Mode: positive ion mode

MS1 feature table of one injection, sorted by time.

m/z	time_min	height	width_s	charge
244.204	7.46	2.3e1	7	-
245.893	7.46	1.3e1	5	-
153.134	7.46	1.0e1	7	-
102.960	7.46	6.1e0	6	-
153.973	7.48	1.4e1	6	-
112.023	7.50	2.7e1	6	-
128.960	7.50	2.3e1	58	-
289.895	7.50	4.4e0	4	-
112.964	7.52	2.2e1	48	-
108.523	7.52	1.6e1	16	-
111.527	7.52	1.3e1	6	-
110.985	7.52	1.1e1	8	-
165.998	7.52	6.4e0	11	-
149.996	7.52	6.1e0	9	-
142.999	7.53	2.9e1	7	-
185.936	7.53	2.4e1	12	-
298.873	7.53	1.0e1	9	-
146.076	7.55	6.1e0	5	-
135.977	7.57	2.2e1	7	-
102.512	7.58	1.1e1	7	-
102.014	7.60	5.1e0	15	-
161.981	7.62	9.1e0	10	-
111.983	7.62	7.5e0	7	-
187.938	7.63	2.6e1	14	-
243.903	7.63	2.1e1	19	-
219.189	7.63	6.1e0	12	-
283.066	7.63	4.1e0	7	-
185.934	7.65	2.4e1	13	-
108.972	7.65	1.5e1	5	-
302.876	7.65	1.5e1	17	-
101.182	7.65	4.1e0	10	-
224.000	7.67	1.0e1	14	-
245.899	7.67	9.1e0	14	-
159.980	7.67	8.5e0	6	-
103.973	7.67	8.1e0	8	-
201.015	7.67	3.2e0	11	-
220.099	7.69	1.4e1	7	-
157.002	7.70	1.0e1	9	-
202.441	7.70	6.1e0	9	-
135.979	7.72	2.0e1	11	-
267.905	7.72	1.4e1	12	-
184.937	7.74	2.0e1	4	-
142.999	7.74	1.6e1	7	-
106.917	7.74	5.1e0	7	-
118.967	7.75	1.2e1	10	-
128.039	7.75	8.1e0	20	-
244.904	7.75	7.1e0	8	-
297.099	7.77	1.7e1	32	-
110.976	7.77	1.4e1	9	-
482.850	7.77	6.1e0	7	-
108.968	7.79	2.2e1	9	-
155.012	7.79	9.1e0	12	-
211.449	7.79	7.1e0	13	-
408.773	7.79	5.1e0	8	-
257.869	7.79	4.5e0	8	-
181.937	7.80	2.5e1	15	-
223.083	7.80	1.1e1	8	-
285.926	7.80	6.1e0	10	-
102.097	7.80	6.1e0	10	-
130.976	7.82	2.1e1	28	-
189.936	7.84	2.1e1	5	-
153.972	7.84	1.4e1	16	-
116.973	7.84	1.3e1	10	-
261.907	7.84	6.1e0	10	-
149.990	7.84	3.0e0	10	-
282.237	7.84	3.0e0	8	-
108.909	7.84	3.0e0	6	-
302.865	7.86	1.2e1	6	-
287.864	7.86	5.1e0	6	-
159.972	7.87	1.2e1	9	-
154.977	7.89	2.7e1	32	-
179.003	7.89	1.8e1	57	-
109.522	7.89	5.1e0	12	-
182.971	7.91	2.1e1	8	-
184.933	7.91	1.3e1	8	-
478.722	7.91	3.0e0	6	-
187.935	7.92	3.0e1	18	-
281.073	7.92	1.4e1	14	-
153.135	7.92	1.1e1	13	-
124.971	7.92	1.0e1	7	-
133.939	7.92	5.3e0	9	-
102.965	7.92	4.9e0	10	-
141.996	7.94	1.9e1	9	-
116.977	7.94	1.4e1	11	-
179.085	7.94	7.1e0	8	-
211.442	7.94	7.1e0	27	-
103.967	7.94	6.1e0	7	-
185.939	7.96	2.3e1	7	-
313.924	7.96	1.1e1	9	-
161.980	7.96	7.1e0	11	-
101.938	7.96	3.0e0	7	-
243.902	7.99	2.1e1	6	-
109.518	7.99	6.1e0	10	-
130.973	8.01	2.0e1	21	-
186.000	8.01	9.8e0	4	-
188.988	8.01	8.1e0	5	-
102.014	8.01	6.1e0	15	-
305.879	8.01	4.1e0	9	-
153.139	8.03	9.1e0	7	-
135.980	8.04	2.5e1	23	-
100.966	8.04	1.7e1	10	-
149.945	8.04	1.3e1	25	-
139.970	8.04	8.3e0	6	-
100.367	8.06	8.1e0	11	-
245.899	8.08	1.3e1	22	-
241.900	8.08	1.3e1	10	-
221.099	8.08	5.1e0	11	-
331.857	8.08	5.1e0	9	-
111.526	8.09	1.4e1	12	-
128.040	8.11	9.1e0	17	-
211.942	8.11	3.0e0	8	-
153.969	8.13	1.7e1	7	-
158.010	8.13	1.6e1	10	-
185.997	8.13	1.1e1	5	-
142.999	8.14	2.3e1	18	-
112.524	8.14	1.2e1	10	-
195.933	8.14	6.6e0	10	-
184.936	8.16	1.9e1	22	-
301.878	8.16	1.3e1	7	-
126.974	8.16	1.3e1	11	-
223.072	8.18	8.1e0	6	-
149.032	8.20	1.0e1	11	-
123.973	8.20	3.0e0	9	-
109.976	8.23	2.1e1	10	-
256.926	8.23	6.1e0	6	-
195.921	8.23	3.0e0	9	-
135.977	8.25	1.9e1	9	-
124.967	8.25	1.3e1	9	-
183.972	8.25	7.1e0	7	-
202.433	8.25	5.7e0	7	-
111.974	8.26	6.1e0	6	-
187.939	8.28	2.3e1	12	-
144.971	8.28	9.0e0	12	-
154.977	8.31	2.9e1	15	-
109.521	8.31	6.1e0	5	-
181.937	8.33	1.9e1	39	-
189.939	8.33	1.3e1	14	-
175.159	8.33	1.2e1	5	-
289.856	8.33	6.3e0	11	-
241.901	8.35	1.5e1	5	-
110.979	8.35	9.7e0	6	-
244.899	8.35	8.1e0	7	-
223.084	8.35	7.1e0	8	-
161.980	8.37	7.1e0	11	-
193.170	8.38	1.5e1	12	-
441.788	8.38	5.1e0	11	-
149.940	8.40	1.0e1	8	-
153.138	8.40	9.4e0	8	-
187.934	8.42	3.4e1	24	-
313.925	8.42	1.0e1	12	-
159.975	8.43	1.3e1	14	-
133.939	8.43	8.1e0	15	-
328.867	8.43	5.1e0	10	-
154.974	8.45	2.3e1	12	-
119.965	8.45	1.8e1	37	-
153.970	8.45	1.7e1	22	-
124.966	8.45	1.3e1	8	-
118.971	8.45	6.9e0	9	-
103.965	8.45	5.9e0	5	-
102.513	8.47	1.4e1	34	-
268.911	8.47	9.0e0	4	-
178.999	8.48	2.0e1	10	-
158.012	8.48	1.4e1	7	-
391.314	8.48	1.1e1	7	-
241.896	8.48	9.3e0	6	-
155.983	8.48	8.9e0	7	-
108.968	8.52	1.8e1	19	-
184.935	8.54	2.2e1	8	-
130.973	8.54	1.7e1	18	-
141.995	8.54	1.4e1	9	-
258.901	8.54	9.1e0	7	-
146.964	8.54	8.9e0	11	-
157.009	8.54	8.1e0	7	-
101.104	8.54	5.1e0	23	-
101.076	8.55	9.2e0	14	-
111.979	8.55	7.1e0	11	-
211.438	8.55	6.1e0	6	-
223.075	8.57	2.8e1	10	-
185.937	8.57	2.6e1	15	-
112.525	8.57	7.1e0	9	-
182.973	8.59	2.4e1	39	-
187.938	8.59	2.3e1	11	-
147.962	8.59	1.4e1	10	-
388.203	8.59	7.1e0	6	-
126.976	8.60	1.3e1	7	-
250.880	8.60	1.1e1	12	-
153.134	8.60	1.1e1	8	-
158.011	8.64	1.3e1	6	-
102.015	8.64	7.1e0	17	-
174.969	8.64	7.1e0	13	-
111.524	8.65	1.1e1	7	-
228.211	8.67	5.1e0	10	-
303.232	8.67	4.1e0	6	-
343.899	8.67	4.1e0	10	-
189.941	8.69	1.7e1	11	-
185.939	8.69	1.6e1	10	-
241.900	8.69	1.6e1	5	-
116.977	8.69	1.4e1	21	-
156.984	8.69	1.3e1	6	-
101.075	8.69	8.1e0	8	-
